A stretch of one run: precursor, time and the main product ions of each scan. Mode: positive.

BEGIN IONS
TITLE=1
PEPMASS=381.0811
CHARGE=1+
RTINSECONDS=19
201.008 12
220.031 2
381.079 100
END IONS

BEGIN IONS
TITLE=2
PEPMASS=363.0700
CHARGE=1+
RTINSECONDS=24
85.029 28
86.032 5
127.038 31
150.035 17
157.023 11
162.988 26
183.050 18
191.044 4
227.138 7
233.051 16
262.029 9
263.061 19
279.031 19
292.040 8
363.068 100
END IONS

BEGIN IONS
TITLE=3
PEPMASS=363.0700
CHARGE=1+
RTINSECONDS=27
44.022 9
61.027 10
81.032 9
97.031 15
128.045 1
129.043 7
133.064 2
245.053 5
263.058 15
264.068 9
280.120 3
321.048 6
363.070 100
END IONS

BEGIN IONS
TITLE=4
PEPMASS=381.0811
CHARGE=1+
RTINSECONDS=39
85.030 5
126.039 3
171.026 12
209.994 6
219.025 18
219.108 19
297.023 12
379.139 2
381.078 100
END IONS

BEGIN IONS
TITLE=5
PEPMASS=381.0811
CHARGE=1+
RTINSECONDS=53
55.935 18
85.028 29
114.064 10
127.039 21
139.954 4
145.969 9
157.966 13
168.977 20
169.968 6
172.973 10
173.955 11
174.964 11
186.969 4
191.969 6
200.969 20
201.963 8
209.959 5
212.968 15
214.987 16
215.972 7
219.026 12
219.968 21
225.992 16
226.985 10
228.970 12
231.969 7
233.045 13
236.995 6
260.992 55
261.974 10
273.978 32
289.004 4
297.028 12
309.019 11
363.043 6
381.078 100
END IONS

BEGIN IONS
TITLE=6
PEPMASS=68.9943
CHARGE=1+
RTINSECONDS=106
41.040 18
42.035 23
54.939 4
55.935 100
56.934 9
62.484 14
END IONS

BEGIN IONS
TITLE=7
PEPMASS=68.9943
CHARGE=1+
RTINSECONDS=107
41.040 7
42.035 4
48.480 6
55.935 100
62.483 8
END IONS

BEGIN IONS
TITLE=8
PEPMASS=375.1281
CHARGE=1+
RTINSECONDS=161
94.042 3
116.055 4
136.121 2
137.060 4
138.061 1
144.055 1
145.025 3
146.069 5
153.057 1
158.990 2
161.060 2
167.043 1
167.074 3
175.078 1
177.055 1
178.059 2
181.083 2
199.020 11
199.093 26
200.078 1
213.072 14
233.057 3
241.103 5
248.080 2
251.068 4
263.066 3
267.097 1
271.114 4
283.119 3
287.102 1
291.066 4
299.117 3
307.096 1
315.119 1
357.118 2
375.127 100
END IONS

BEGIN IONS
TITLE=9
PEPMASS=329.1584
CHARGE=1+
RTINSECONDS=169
55.019 3
69.033 29
140.115 14
163.075 7
170.975 7
207.137 3
208.139 4
250.095 12
259.077 4
297.039 7
329.156 100
END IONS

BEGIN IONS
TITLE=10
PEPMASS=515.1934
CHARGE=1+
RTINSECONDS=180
125.055 1
151.038 3
164.042 3
179.049 2
231.137 3
232.123 3
259.074 2
265.140 3
279.159 3
284.151 3
290.070 1
307.048 9
307.139 2
322.056 2
323.052 4
343.110 3
351.006 1
353.140 36
383.111 3
429.211 1
457.189 4
470.125 2
483.198 3
515.192 100
END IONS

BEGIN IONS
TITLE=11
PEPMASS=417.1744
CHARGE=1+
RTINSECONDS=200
61.029 3
91.052 5
128.070 9
145.065 4
161.094 6
163.036 3
167.034 4
167.072 5
173.055 3
184.136 10
191.068 4
209.054 5
235.094 7
309.106 3
331.176 17
332.178 5
349.127 11
355.175 8
373.184 100
374.192 5
381.119 3
417.174 92
END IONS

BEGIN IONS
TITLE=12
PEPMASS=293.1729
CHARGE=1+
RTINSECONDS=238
43.018 46
43.055 16
119.084 12
137.060 4
293.172 100
END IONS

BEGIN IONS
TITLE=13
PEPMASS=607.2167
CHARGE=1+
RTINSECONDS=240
135.113 6
166.056 2
195.025 4
195.097 3
222.985 5
277.141 1
295.168 3
389.130 3
396.116 8
410.131 20
435.037 4
440.137 4
449.244 1
450.033 2
467.280 6
498.974 1
548.276 2
573.200 3
590.257 5
607.215 100
END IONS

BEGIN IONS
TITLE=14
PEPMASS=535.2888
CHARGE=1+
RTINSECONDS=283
86.098 4
184.074 84
251.128 3
285.170 3
307.153 6
518.320 3
535.289 100
END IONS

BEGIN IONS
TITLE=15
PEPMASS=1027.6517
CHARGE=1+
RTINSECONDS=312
525.322 85
526.323 8
1027.653 100
END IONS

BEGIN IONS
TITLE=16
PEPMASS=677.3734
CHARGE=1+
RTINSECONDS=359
104.108 2
184.072 4
369.284 1
414.698 1
444.283 1
515.322 1
516.326 2
542.327 5
571.960 7
575.359 2
677.373 100
END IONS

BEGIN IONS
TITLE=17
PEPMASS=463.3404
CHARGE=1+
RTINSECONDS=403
57.070 14
104.993 10
105.068 4
133.064 7
134.064 5
155.079 10
158.963 8
176.042 10
179.108 7
217.120 7
261.222 2
323.164 2
327.265 3
331.189 61
331.273 7
332.191 7
349.236 3
350.237 5
373.201 2
373.236 4
398.310 3
421.273 4
463.338 100
END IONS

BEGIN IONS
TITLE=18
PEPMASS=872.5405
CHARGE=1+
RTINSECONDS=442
146.983 4
621.484 5
745.479 7
804.553 100
805.554 14
872.538 12
END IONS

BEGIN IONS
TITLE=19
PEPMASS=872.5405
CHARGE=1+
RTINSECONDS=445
621.485 3
745.479 8
804.552 100
805.556 16
872.539 13
END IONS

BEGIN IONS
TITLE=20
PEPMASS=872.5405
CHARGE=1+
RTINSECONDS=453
146.981 4
621.485 4
745.478 6
804.552 100
805.556 15
872.539 15
END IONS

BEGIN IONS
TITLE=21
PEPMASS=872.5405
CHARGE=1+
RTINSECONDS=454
86.096 4
146.982 3
621.483 5
745.480 7
804.552 100
805.556 19
872.539 14
END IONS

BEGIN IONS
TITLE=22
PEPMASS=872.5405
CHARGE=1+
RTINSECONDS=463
146.981 3
745.478 7
804.554 100
805.555 18
872.541 10
END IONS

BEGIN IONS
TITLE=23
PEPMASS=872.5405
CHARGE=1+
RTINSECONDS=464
146.981 4
621.488 3
745.479 5
804.553 100
805.554 15
872.539 12
END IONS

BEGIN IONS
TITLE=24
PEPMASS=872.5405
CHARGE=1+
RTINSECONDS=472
621.484 5
745.479 7
804.554 100
805.556 17
872.540 11
END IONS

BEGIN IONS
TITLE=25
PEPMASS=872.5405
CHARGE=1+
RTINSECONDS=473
146.982 4
621.483 4
745.480 5
804.551 100
805.553 18
872.537 16
END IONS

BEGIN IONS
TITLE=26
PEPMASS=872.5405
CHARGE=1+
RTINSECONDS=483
621.486 4
745.476 7
804.552 100
805.554 20
872.537 12
END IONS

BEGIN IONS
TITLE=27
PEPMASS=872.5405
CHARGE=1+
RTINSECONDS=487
146.982 6
621.486 4
745.478 7
804.554 100
805.556 18
872.542 15
END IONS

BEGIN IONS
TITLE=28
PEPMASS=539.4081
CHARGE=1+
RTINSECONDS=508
145.102 1
259.168 33
260.170 4
303.228 2
319.225 6
335.220 30
336.221 2
539.408 100
END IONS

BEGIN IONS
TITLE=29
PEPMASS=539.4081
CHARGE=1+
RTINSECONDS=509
259.167 23
261.182 4
319.225 8
335.220 72
336.222 8
539.407 100
END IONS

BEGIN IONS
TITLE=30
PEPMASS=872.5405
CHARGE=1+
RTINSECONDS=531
146.981 4
745.473 6
804.549 100
805.553 15
872.536 12
END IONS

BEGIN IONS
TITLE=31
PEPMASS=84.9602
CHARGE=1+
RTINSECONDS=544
40.970 100
56.965 18
84.959 18
END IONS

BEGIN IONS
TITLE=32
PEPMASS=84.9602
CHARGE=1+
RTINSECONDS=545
40.971 100
56.965 11
84.960 16
END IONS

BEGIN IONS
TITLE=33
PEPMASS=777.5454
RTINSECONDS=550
55.054 1
56.966 1
57.070 1
83.085 1
86.096 9
95.084 1
163.014 2
350.173 2
362.173 1
443.259 1
478.264 1
478.329 26
479.332 4
481.419 1
490.295 3
490.793 1
497.303 2
502.329 19
503.333 4
509.298 1
521.300 2
521.794 1
573.477 1
575.503 9
576.508 2
577.504 1
637.425 4
637.926 4
649.423 17
649.926 11
650.420 3
664.268 2
748.003 2
773.517 1
777.544 100
END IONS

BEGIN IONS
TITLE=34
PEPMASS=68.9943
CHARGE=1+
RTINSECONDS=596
48.481 45
53.941 5
55.935 100
END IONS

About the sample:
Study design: Pooled quality control sample made from 199 apple fruit samples was analysed by data-dependent iterative MS/MS to support metabolite annotation. Runs differ only in collision energy (20 eV or 40 eV) with five injections each.
Run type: pooled QC
Method: positive ESI, C18, iterative data-dependent MS/MS, collision energy 20 eV
Title: Apple Fruit Methanolic Extraction of Metabolites - Data Dependent LC-MSMS
Repository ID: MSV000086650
